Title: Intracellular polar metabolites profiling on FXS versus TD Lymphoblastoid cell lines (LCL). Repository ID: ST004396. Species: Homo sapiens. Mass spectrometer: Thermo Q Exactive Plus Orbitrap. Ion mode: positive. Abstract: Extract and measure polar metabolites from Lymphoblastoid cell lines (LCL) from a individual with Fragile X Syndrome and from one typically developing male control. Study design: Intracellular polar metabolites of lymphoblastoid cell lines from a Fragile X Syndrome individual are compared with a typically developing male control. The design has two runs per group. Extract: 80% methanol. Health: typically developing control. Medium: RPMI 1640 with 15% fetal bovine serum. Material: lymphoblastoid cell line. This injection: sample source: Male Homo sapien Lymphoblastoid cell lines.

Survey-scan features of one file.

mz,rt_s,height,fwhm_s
88.076,690,2.5e6,22
116.071,692,2.1e6,19
133.097,693,1.8e6,19
115.087,693,4.9e5,13
104.107,695,4.9e6,20
88.076,696,2.5e6,15
123.055,700,1.7e6,25
104.107,705,5.4e6,6
523.998,706,5.5e5,19
161.129,714,4.7e5,20
72.081,715,4.7e5,61
74.097,719,4.1e6,22
74.097,727,4.0e6,4
74.097,728,4.3e6,16
88.076,730,2.7e6,9
114.092,734,4.5e5,44
87.092,737,6.0e5,34
74.097,743,4.6e6,20
87.092,743,6.9e5,15
104.071,753,4.4e5,117
74.097,756,3.9e6,10
322.077,756,2.5e6,10
147.113,756,1.4e6,18
344.059,756,1.1e6,10
367.135,756,8.1e5,10
130.086,756,6.9e5,22
114.092,756,4.9e5,25
146.980,757,3.8e5,37
171.149,762,3.7e6,162
88.076,762,2.9e6,37
144.982,765,9.4e5,39
88.076,769,3.0e6,28
123.056,772,2.1e6,72
87.092,773,7.1e5,22
114.092,775,5.4e5,15
87.045,776,4.3e5,105
96.045,776,3.9e5,96
104.107,779,3.8e6,22
74.097,782,4.8e6,20
87.092,782,7.1e5,9
72.081,782,5.3e5,67
118.087,782,4.6e5,17
111.092,784,4.1e5,120
386.207,785,5.7e5,20
176.116,785,4.0e5,28
175.119,787,2.7e7,19
197.101,787,4.3e5,23
116.071,788,6.9e5,12
123.041,792,7.8e5,110
144.982,794,9.8e5,98
146.980,794,4.5e5,143
87.092,797,7.6e5,20
104.107,801,3.1e6,16
87.045,803,4.6e5,26
96.045,803,4.0e5,61
74.097,807,4.8e6,15
116.071,807,6.7e5,66
123.056,808,2.1e6,28
88.076,826,2.9e6,41
87.045,833,4.8e5,86
104.107,836,2.8e6,19
74.097,841,5.0e6,39
88.076,841,3.0e6,10
104.071,851,4.1e5,45
96.045,851,4.0e5,39
74.097,855,5.0e6,9
118.087,855,5.3e5,132
100.112,858,9.3e5,158
123.056,863,2.3e6,51
74.097,870,4.9e6,9
116.071,870,5.6e5,18
87.092,871,7.7e5,72
74.097,873,5.1e6,34
114.092,879,5.5e5,112
116.071,884,6.8e5,53
123.056,905,2.5e6,64
100.113,906,9.8e5,35
74.097,909,4.8e6,9
139.018,911,4.1e5,197
87.092,917,7.3e5,47
74.097,927,5.9e6,13
87.092,927,7.4e5,7
100.112,936,1.0e6,31
123.056,944,2.5e6,19
100.112,944,9.9e5,6
87.092,950,7.4e5,50
88.076,958,3.4e6,22
104.107,962,1.6e6,22
96.045,966,4.2e5,57
88.076,968,3.3e6,10
184.073,981,8.5e5,6
